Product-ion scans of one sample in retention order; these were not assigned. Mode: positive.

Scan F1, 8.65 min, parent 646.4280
79.0549	2
89.0574	2
105.0708	2
151.1001	2
157.1209	3
161.1246	2
177.1170	5
184.8870	2
215.1481	2
216.9037	2
235.1595	7
238.1128	2
264.1823	2
337.1095	17
477.3551	6
478.3577	2
509.8178	3
575.4172	2
611.4071	4
617.1837	2
639.7219	2
642.9085	3
643.3618	2
643.4405	6
643.5150	7
643.9541	7
644.4548	8
646.4290	100

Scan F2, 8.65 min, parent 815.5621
108.0831	4
159.1375	3
175.1162	5
186.1303	3
226.9501	8
244.1461	3
247.8147	3
264.1817	3
349.8354	3
362.9281	3
365.1341	6
366.1528	3
390.2578	3
408.9524	3
468.3080	3
515.3601	3
677.4294	3
680.2986	3
785.5184	3
786.5463	4
787.0507	5
811.5806	6
812.0110	3
812.5181	4
812.5684	3
813.0896	5
813.5924	18
815.5577	100

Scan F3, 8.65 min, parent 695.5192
87.0332	6
90.0634	5
101.0675	5
200.1229	5
216.9209	17
226.9433	5
226.9671	6
262.2538	6
283.1434	6
284.8120	5
337.1093	11
369.2242	5
420.8864	7
436.8807	5
509.8203	6
511.3834	7
558.8680	8
625.2955	6
659.2869	7
675.9528	5
691.4741	18
692.3261	5
692.4689	23
693.3885	9
693.4984	40
693.5772	8
693.7755	7
695.5267	100

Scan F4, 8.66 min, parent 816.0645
81.0308	3
90.9811	3
117.0910	4
215.1475	4
226.9515	3
229.1562	3
244.1655	4
325.2131	2
363.9060	2
365.1437	2
380.2635	2
383.2756	2
389.2823	3
420.9932	2
467.3135	3
486.2986	3
643.7931	2
785.5283	4
786.5151	3
787.0379	3
807.4866	2
812.5504	7
813.0308	2
813.0859	9
813.5892	10
814.0991	4
814.5432	13
816.0620	100

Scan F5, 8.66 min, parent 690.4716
87.0429	8
90.9770	9
99.0823	7
158.9702	7
177.1184	8
200.1287	6
206.8895	5
218.9189	6
226.9492	9
267.1242	6
347.1616	6
357.2706	7
395.3220	7
427.4693	6
512.3529	5
633.4349	5
642.6551	7
677.5280	8
686.8060	6
686.9485	6
687.1109	8
687.4335	11
687.5378	10
687.8124	5
687.9973	8
688.4439	8
688.4887	5
690.4727	100

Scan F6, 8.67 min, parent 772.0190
90.9775	11
158.9620	16
175.1281	15
176.1395	14
226.9510	33
244.1579	22
278.2466	12
420.8337	12
428.3470	11
430.9158	25
443.2132	11
445.2883	12
498.8949	19
503.3184	13
719.4557	12
731.5253	11
745.1954	28
745.8383	27
746.1891	21
748.5156	25
750.5923	11
751.7679	13
767.4158	11
768.4178	16
769.5270	34
769.5642	38
770.5082	77
772.0176	100

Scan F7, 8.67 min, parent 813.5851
101.0982	22
117.0932	26
175.1257	40
184.8808	19
218.9143	20
224.1125	19
226.9459	20
233.1719	20
345.2249	23
371.2482	19
389.2581	23
438.7807	24
467.3150	20
496.7920	25
728.5001	31
738.4962	20
792.5825	30
809.4701	74
809.5862	72
810.4673	47
810.5753	41
810.6118	44
811.0273	20
811.4437	20
811.5021	45
811.5909	35
811.6177	33
813.5762	100

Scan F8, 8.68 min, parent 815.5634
117.0934	3
158.9651	2
175.1333	2
184.8854	1
215.1482	1
226.9513	2
255.1593	1
317.1742	1
331.2211	1
337.1041	1
365.1394	1
382.9763	1
402.9731	1
448.3040	1
525.8431	1
525.8783	1
583.3931	1
795.5629	1
797.3369	1
811.5455	1
811.6133	1
812.4885	1
812.5622	2
813.0864	6
813.5872	8
813.6495	1
813.9310	1
815.5638	100

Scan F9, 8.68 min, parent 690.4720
87.0428	3
94.0401	3
99.0828	3
153.0932	4
157.0946	3
177.1664	3
185.8950	4
206.1840	4
208.8880	3
251.1970	3
271.1468	3
279.2332	5
346.7885	3
378.1126	4
411.3732	4
420.8793	4
478.7559	3
488.7777	3
551.4108	3
565.8895	4
603.4155	5
667.1122	4
687.1572	6
687.4528	6
687.5150	5
687.9839	4
688.4788	8
690.4749	100

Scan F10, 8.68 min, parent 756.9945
87.0416	10
115.0776	7
130.1025	5
158.9612	6
184.8902	10
226.9575	7
243.1549	5
251.1287	8
287.1785	7
320.8657	6
337.1048	55
338.1003	11
352.8933	5
454.2937	6
482.3197	5
529.5460	5
640.8519	5
641.4319	5
733.4781	10
734.9955	6
737.4927	7
753.9594	5
754.0171	7
754.5176	10
754.8422	7
755.0062	7
755.0485	7
756.9982	100

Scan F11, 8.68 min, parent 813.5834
101.0940	18
117.0883	27
124.9343	16
131.0393	14
158.9610	29
226.9513	35
244.1708	13
259.2122	19
331.2057	15
365.1345	42
429.2820	17
438.2830	18
445.2741	14
505.8621	13
600.3802	15
612.4030	16
619.3993	16
668.4564	15
671.4758	15
738.4902	14
809.4036	13
809.4702	25
809.5858	73
810.4830	29
810.5602	33
810.6011	29
811.5812	51
813.5844	100

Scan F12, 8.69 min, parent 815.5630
117.0898	3
175.1318	2
186.1266	2
215.1458	2
226.9535	1
233.1786	1
244.1606	1
305.8734	1
329.1925	1
337.1089	3
401.2131	1
418.8043	1
438.2803	1
447.2999	1
467.8012	1
478.9200	1
505.3791	2
525.3419	1
583.3860	1
791.5327	1
795.5519	1
808.7534	1
811.5155	1
811.5919	1
812.5397	1
813.0895	5
813.5891	5
815.5621	100

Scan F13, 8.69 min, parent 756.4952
81.0711	2
87.0437	7
161.0228	2
184.8881	3
229.1417	3
258.1660	3
261.1671	2
277.2237	2
337.1024	15
338.1134	3
352.7933	2
365.0989	2
474.2812	2
533.3420	2
689.4604	2
704.9682	2
715.4698	2
727.9640	3
733.4928	9
734.4926	3
753.4574	2
753.5535	4
753.8221	2
754.0173	10
754.2540	2
754.5101	9
754.8378	3
756.4955	100

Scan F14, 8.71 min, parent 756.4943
87.0427	5
158.9669	1
200.1263	3
226.9511	4
313.1977	1
337.0707	2
337.1021	5
365.1396	1
389.2550	1
488.9490	1
502.2707	1
515.3287	1
704.9672	2
705.4687	1
710.9658	2
729.0139	1
733.4866	8
733.9927	6
734.4875	3
735.0011	2
752.5535	2
753.3659	1
753.5800	2
754.0193	6
754.5168	7
754.8376	2
754.9340	1
756.4958	100

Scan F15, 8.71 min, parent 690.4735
97.1041	1
117.0928	1
157.1188	2
184.8863	1
216.8717	1
226.9502	1
259.2177	2
317.1787	1
319.2188	3
331.2508	1
336.1985	2
337.1091	2
352.8000	2
371.1893	1
395.2198	2
414.7892	2
483.3315	1
556.8071	1
557.7740	1
655.4421	2
670.4497	2
687.1465	2
687.4626	2
687.5106	2
687.5446	3
687.9927	5
688.4969	3
690.4742	100

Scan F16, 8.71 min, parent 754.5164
87.0447	15
93.9796	6
200.1233	6
203.0848	8
216.9220	10
226.9530	12
258.1695	10
284.1770	6
297.1606	7
337.1055	71
338.1103	22
355.2426	7
441.2867	10
457.2639	8
501.8033	6
524.3287	6
619.5042	7
660.4341	9
681.9881	13
707.4652	7
733.4774	27
733.9917	53
734.4964	16
750.5555	80
751.4810	15
751.5502	100
752.5688	25
754.5135	59

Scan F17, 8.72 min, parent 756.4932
81.0304	1
87.0440	4
183.0671	1
185.1575	1
200.1245	2
203.1299	1
216.9210	1
226.9482	1
229.1400	1
258.1677	1
337.1040	9
338.1092	1
354.2434	1
365.1219	1
568.3687	1
675.4544	1
704.4814	1
733.4902	3
733.9955	4
734.4835	1
752.5529	3
753.5489	3
753.6138	1
754.0163	14
754.1805	1
754.5165	12
754.8547	2
756.4969	100

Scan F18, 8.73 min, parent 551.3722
87.0459	4
139.0724	3
142.9392	9
159.1155	3
175.1391	3
184.8898	6
186.0995	4
186.1286	5
226.9560	3
247.8288	4
267.1771	4
273.1816	3
292.2207	5
295.2346	6
298.3535	4
385.3451	4
387.2349	6
414.8709	5
417.7588	3
442.5308	5
538.5016	3
540.8292	3
546.1403	3
548.4002	4
549.4122	7
551.3713	100

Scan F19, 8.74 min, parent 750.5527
81.0337	3
87.0452	9
117.0931	2
145.0819	3
184.8914	3
185.0418	2
203.1251	3
216.9167	2
226.9507	4
233.1779	2
258.1588	2
337.1039	2
472.5648	1
476.8826	2
515.3126	2
544.3804	1
546.8295	1
585.3954	2
588.4283	2
661.4524	1
733.4857	3
734.0035	2
746.5518	2
747.5071	7
748.4821	3
748.5264	2
748.5798	1
750.5522	100

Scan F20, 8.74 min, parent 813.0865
81.0321	24
101.0984	33
117.0910	91
175.1323	44
215.1472	33
226.9500	43
244.1632	51
255.1558	38
273.1739	26
331.2246	26
337.1082	35
371.2437	37
389.2440	32
441.3100	25
447.2998	28
621.4286	36
680.4822	31
728.0080	26
735.5070	30
737.5150	24
750.5483	36
751.5647	32
804.5558	23
808.4623	24
809.5845	48
810.5375	32
810.5861	35
813.0905	100

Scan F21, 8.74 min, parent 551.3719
81.0682	4
90.9778	4
131.0832	3
137.1148	4
142.9379	4
150.1253	4
158.9646	4
184.8846	3
253.9698	4
284.8145	5
293.1526	4
295.2365	4
298.3346	4
299.3520	3
309.8149	3
335.8506	4
363.1464	3
365.9065	4
392.8010	3
465.3545	3
472.4875	4
484.9759	3
508.9211	3
548.3625	3
548.4127	6
549.4366	5
549.4491	5
551.3723	100

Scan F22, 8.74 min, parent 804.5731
81.0315	30
99.0838	25
101.0967	24
117.0906	100
157.1194	25
175.1348	80
177.1209	24
186.1238	24
215.1482	52
226.9492	36
233.1751	27
244.1656	53
302.2009	25
302.7127	32
337.1038	23
355.0239	20
447.2911	28
498.8969	19
505.3303	27
563.3840	20
621.4184	20
640.5573	20
735.5022	27
745.1807	20
800.5800	20
801.5071	39
802.0435	22
802.5588	38

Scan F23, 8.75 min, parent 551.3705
80.9476	2
81.0323	3
87.0410	2
117.0926	3
185.1276	2
199.1327	2
208.1260	2
215.1459	4
240.9965	2
267.1831	3
277.2142	2
337.0999	2
504.2082	3
505.3368	2
507.5498	2
529.6826	3
531.3523	2
548.3531	3
548.5180	3
549.4073	7
549.4542	3
551.3721	100

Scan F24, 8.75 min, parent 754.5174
87.0438	50
88.0473	17
101.0968	19
184.8801	12
185.1518	12
203.1232	11
226.9503	17
297.1990	13
337.1031	59
345.2246	11
475.2705	13
476.2758	18
496.3284	14
704.4685	11
710.4846	15
733.4903	48
733.9977	100
734.4929	25
734.9984	11
738.7848	12
750.5384	75
751.5466	72
752.4930	21
752.5363	36
752.5786	28
754.5182	92

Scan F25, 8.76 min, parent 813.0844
81.0309	36
99.0804	19
117.0940	52
157.0982	14
157.1206	14
186.1290	17
226.9546	17
302.2055	21
389.2621	13
447.3087	21
487.3293	14
503.3239	13
545.3618	14
554.3477	14
561.3617	21
563.3820	18
603.4016	18
621.4236	21
622.4208	16
679.4567	36
796.5672	20
805.5795	14
809.4464	16
809.5397	16
810.6129	30
811.5428	16
813.0806	100

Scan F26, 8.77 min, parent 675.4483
146.1545	3
157.1208	4
184.8865	8
226.9491	6
337.1049	18
338.1113	6
344.8008	3
358.2854	4
365.1332	34
417.2243	3
573.3876	3
580.7922	3
615.4305	3
630.4238	3
632.4160	3
652.4487	4
652.9435	3
653.4866	3
657.2278	3
670.0085	3
671.9478	6
672.4503	4
672.4998	8
672.9670	10
673.3545	3
673.4633	12
673.5049	14
675.4465	100

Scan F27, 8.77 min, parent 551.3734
81.0285	4
158.1209	3
184.8643	3
215.1449	2
216.9213	4
218.9015	3
229.1527	3
283.2593	3
297.1412	3
298.3512	11
299.3495	4
338.1094	5
524.9558	4
532.4160	3
546.4471	3
548.3911	3
548.4382	5
549.3983	8
549.4885	3
551.3722	100

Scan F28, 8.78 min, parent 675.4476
81.0287	2
90.9785	2
139.1530	2
158.9645	2
177.1198	3
200.9512	4
206.1391	3
226.9504	4
291.2210	3
322.7039	2
337.1036	14
357.2803	2
365.0742	2
365.1394	20
366.1411	4
425.3745	3
428.2691	2
585.4019	3
605.4238	2
623.4288	2
652.4233	2
671.5055	3
672.4240	3
672.4843	3
672.9727	16
673.4801	9
673.7407	2
675.4500	100

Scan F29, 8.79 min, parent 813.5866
99.0809	27
101.1010	17
117.0917	25
118.0974	20
157.1153	22
233.1709	19
244.1670	18
286.8680	17
302.2138	24
313.1970	28
356.3538	18
389.2486	37
429.2805	22
447.2826	18
503.2537	20
505.3412	22
563.3804	34
613.4438	18
674.8583	18
679.4663	16
737.4988	24
793.5341	25
809.5933	21
810.6046	47
811.5248	40
811.5959	46
812.0628	20
813.5930	100

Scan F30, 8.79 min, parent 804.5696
117.0901	22
137.1087	25
158.9635	23
175.1339	16
184.8859	36
186.1223	69
215.1454	28
226.9507	41
244.1673	37
273.1878	34
302.2040	38
302.7126	22
389.2722	18
430.9137	18
505.3402	24
563.3905	17
621.4205	20
622.4307	16
679.4598	21
737.5070	20
777.5155	17
800.5497	30
800.9562	18
801.0427	100
801.5163	64
802.0458	30
802.5259	21
804.5762	37

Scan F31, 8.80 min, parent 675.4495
99.0799	2
100.0812	2
177.1132	2
200.9510	2
206.1401	3
216.9208	2
226.9509	2
337.1042	14
365.1360	19
366.1427	3
389.2362	2
411.2681	2
436.9776	1
472.8976	2
540.8945	2
641.4636	2
643.3134	2
650.4657	2
652.9462	2
671.5154	2
672.5210	4
672.9754	13
673.4725	14
675.4493	100

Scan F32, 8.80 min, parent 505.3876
109.0898	4
158.9656	4
184.8344	4
184.8857	8
187.2390	2
205.0395	5
243.9378	3
252.8827	4
320.8680	8
334.9753	2
337.1069	2
346.7878	2
367.1885	2
375.3791	3
377.3204	3
388.8536	7
399.2424	3
432.0284	2
433.7841	2
437.2199	2
443.2373	3
445.3619	3
457.8411	2
502.3252	8
503.1628	5
503.2831	23
503.4433	7
505.3869	100

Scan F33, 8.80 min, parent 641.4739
119.0699	3
184.8759	3
200.9541	3
211.0914	10
233.0826	5
322.9178	3
325.2017	7
331.1154	3
337.1058	4
357.2014	3
366.9641	3
404.9080	4
434.8555	3
556.7651	3
581.0994	3
609.4889	3
617.4287	3
622.8977	3
638.3369	3
638.4537	7
638.5058	5
638.6179	6
638.9291	3
639.4106	4
639.4654	4
639.5058	10
639.9504	3
641.4721	100

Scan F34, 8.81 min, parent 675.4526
81.0278	3
140.0677	3
200.9419	3
249.1145	2
265.1838	3
337.1041	12
338.1173	4
365.1382	25
366.1476	3
468.3254	2
470.8935	3
487.3355	2
595.3966	2
606.1664	3
623.4260	4
647.5394	3
652.4548	4
652.9580	3
671.5013	3
672.4543	3
672.5150	11
672.6378	3
672.9307	6
672.9717	5
673.3585	3
673.4490	9
673.5185	5
675.4496	100

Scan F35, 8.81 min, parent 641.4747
99.0465	7
129.9889	5
162.9967	13
200.9526	9
211.0963	24
229.1481	7
283.2649	11
284.8144	5
325.1905	5
328.1527	5
337.1039	6
371.1823	8
373.1459	6
393.2095	6
427.3538	5
452.3880	7
455.9928	10
505.7816	6
601.4127	7
607.4477	7
615.0814	8
617.4042	11
638.4283	11
639.2982	8
639.4155	23
639.5086	18
639.9153	8
641.4741	100

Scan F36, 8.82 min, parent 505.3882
90.9810	6
147.0821	7
151.1539	9
158.9660	7
182.8950	5
184.8895	33
185.8904	6
226.9538	5
234.9688	6
252.8752	5
256.2993	7
298.9574	7
301.1646	7
320.8660	16
335.8417	8
353.2205	8
411.1633	8
415.2310	5
437.2415	7
457.2734	8
459.2975	6
467.3108	7
472.2852	11
502.2556	7
503.2816	74
503.3305	6
503.4091	9
505.3866	100

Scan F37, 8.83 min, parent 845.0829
203.0064	6
226.9490	11
365.1352	21
366.1308	7
388.8459	5
404.9095	5
496.1353	5
505.3869	10
814.5677	6
815.5528	22
815.6196	6
816.0652	20
816.5652	8
822.2210	5
822.3582	6
822.9020	11
823.5612	6
838.0127	5
840.9001	10
841.2263	5
841.5674	16
841.6186	9
841.9138	10
842.2643	5
842.5856	9
843.1013	12
843.5551	30
845.0869	100

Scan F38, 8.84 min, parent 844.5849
185.8909	6
215.1441	6
226.9486	4
362.9301	5
364.1652	3
365.1327	8
366.1383	7
395.1906	3
399.1965	3
505.3841	4
661.9393	3
676.4568	3
756.9760	8
807.9880	3
815.0511	5
815.5573	10
822.5405	4
833.5377	3
840.5645	5
840.9026	6
841.2300	10
841.5770	14
841.9141	13
842.0935	7
842.2359	5
842.5267	5
842.6094	9
844.5793	100

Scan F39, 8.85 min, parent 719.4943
90.9785	5
102.1041	5
177.1212	4
180.0656	4
203.1206	5
206.1378	7
206.8756	5
216.9285	6
252.2736	7
253.2709	10
264.2700	30
265.2731	9
282.2891	5
310.8308	5
318.8584	4
320.8651	4
525.3510	6
536.5079	9
537.5021	5
698.5661	21
699.4799	6
699.5529	6
701.7076	5
717.0007	9
717.4852	14
717.5353	7
717.9901	6
719.4974	100

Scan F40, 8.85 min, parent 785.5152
75.0763	1
87.0441	6
184.8916	2
226.1170	1
226.9540	1
229.1392	1
337.1053	2
341.1993	1
365.1296	1
641.4700	1
704.9814	1
733.5004	1
733.9865	1
744.8500	1
762.5095	6
763.0089	3
763.5203	3
763.8404	1
764.1761	1
764.5289	2
765.1884	1
765.5323	1
782.5274	1
783.0411	10
783.1982	1
783.4576	2
783.5428	13
785.5165	100

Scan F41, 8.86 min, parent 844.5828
200.9497	2
226.9498	4
244.8677	2
302.2114	2
336.9221	2
365.1270	2
365.1605	2
447.2883	2
500.3095	2
675.5057	2
737.4888	2
773.6079	2
813.4904	2
819.8022	2
822.2217	3
822.5953	2
838.7343	2
840.9135	4
841.2402	5
841.4796	4
841.5620	9
841.5938	9
841.8961	6
842.0918	4
842.2501	5
842.5707	6
842.6183	9
844.5823	100

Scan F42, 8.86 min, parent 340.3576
88.0770	4
107.9686	2
116.1101	4
121.0984	2
126.0942	2
130.1198	1
163.0792	4
177.1458	1
189.0147	2
198.1814	1
242.2424	2
268.2560	1
324.3178	2
335.8933	2
337.0768	1
338.0425	1
338.1075	25
338.3394	5
340.3575	100

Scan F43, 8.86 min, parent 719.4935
174.9545	2
184.8882	5
264.2667	12
265.2742	3
314.2097	2
329.1841	2
337.1146	3
353.0657	3
381.0700	2
430.9103	3
446.9850	3
447.2927	3
518.4958	3
536.5273	5
575.4104	3
601.0638	2
655.6221	2
661.4431	2
698.4573	3
699.3708	3
699.5621	2
715.5195	3
716.4841	3
716.5270	3
716.9717	4
717.4324	4
717.4827	9
719.4978	100

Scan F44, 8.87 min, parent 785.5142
87.0446	4
145.0851	1
217.0993	1
226.9473	1
258.1644	3
261.1751	1
427.3599	1
719.5204	1
721.5116	1
733.4899	2
739.5218	1
762.5122	6
763.0095	3
763.5126	2
763.8450	1
764.0222	1
764.1845	1
764.5213	1
781.5380	1
781.6040	1
782.5460	1
782.5906	1
782.8468	2
783.0385	12
783.5320	12
783.5911	4
783.9298	1
785.5140	100

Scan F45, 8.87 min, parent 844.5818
101.0971	2
117.0878	1
222.1323	1
226.9526	2
229.1232	1
362.9251	1
365.1322	1
491.2787	1
622.4250	1
740.7919	1
758.8796	1
779.4645	1
815.0394	1
822.0724	1
823.5647	1
840.5836	1
841.0922	1
841.2249	3
841.2719	1
841.5643	2
841.6300	1
841.6580	1
841.9014	3
842.1149	4
842.2389	1
842.6076	6
843.0316	1
844.5806	100

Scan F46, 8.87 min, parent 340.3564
88.0760	2
102.0950	2
128.1032	3
136.1246	4
140.9472	3
153.8916	2
163.0769	9
185.8879	2
189.9943	2
190.8945	2
203.9909	4
214.2181	2
233.2258	2
255.0587	3
299.3025	2
321.2627	2
338.1075	30
338.3423	2
340.3568	100

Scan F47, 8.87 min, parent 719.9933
87.0464	4
157.1188	5
184.8829	6
216.9227	4
235.0314	2
310.8350	3
312.2999	2
322.2057	3
337.1459	3
342.8134	3
381.3536	3
414.7827	4
433.2155	2
514.8020	3
545.4362	3
639.3853	3
679.4576	4
700.5176	3
716.4916	5
716.5485	4
717.0142	5
717.5159	9
717.6000	3
718.0140	6
718.1910	3
718.3219	3
718.4582	3
719.9949	100

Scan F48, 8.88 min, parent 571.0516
81.0299	3
95.0873	4
117.0926	3
164.9233	4
169.0466	3
184.8919	4
209.1547	3
226.9293	3
226.9539	10
233.9152	4
244.1670	4
255.1759	3
262.2498	3
280.2417	3
284.3047	3
298.2730	3
337.0993	3
364.9390	4
369.7875	4
447.2749	3
552.4855	4
567.3581	6
568.3735	4
568.8684	4
569.3956	7
569.4489	5
571.0535	100

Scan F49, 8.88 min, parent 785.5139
81.0310	2
87.0445	4
203.1297	2
226.9522	1
313.2060	1
410.8501	1
417.2452	1
419.2519	1
515.3180	1
710.4908	1
719.5200	2
733.4893	2
733.9988	1
739.4875	1
762.5054	7
763.0092	4
763.5139	1
764.0130	1
764.1946	1
764.5226	1
764.8640	1
781.8085	1
782.5557	1
783.0376	9
783.4415	1
783.5349	11
783.8575	1
785.5139	100

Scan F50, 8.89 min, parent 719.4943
87.0435	4
99.0791	3
115.1096	2
184.8859	3
206.1402	3
226.9488	6
243.9354	2
252.8730	2
345.2354	2
352.3479	2
352.7993	2
362.9301	2
385.3426	2
390.2524	2
419.2588	4
420.2562	3
440.4386	2
474.7198	2
495.3281	2
502.1998	2
591.3705	2
603.4314	2
685.4488	2
696.1484	2
716.5093	3
716.9984	2
717.4922	8
719.4929	100

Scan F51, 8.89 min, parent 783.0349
87.0443	66
158.9638	16
184.8928	17
200.1196	22
203.1297	29
226.9527	32
341.1885	16
359.2055	18
399.2187	14
719.5189	64
733.4897	37
733.9959	20
734.5038	19
734.5545	15
739.5083	22
755.6078	15
762.5117	100
763.0112	87
763.5152	89
764.0014	17
764.1648	26
779.5070	72
780.4889	22
780.5464	40
781.0189	17
783.0364	86

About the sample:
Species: Homo sapiens
MS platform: maXis
This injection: material: feces
Study: Danone fermentation study
MassIVE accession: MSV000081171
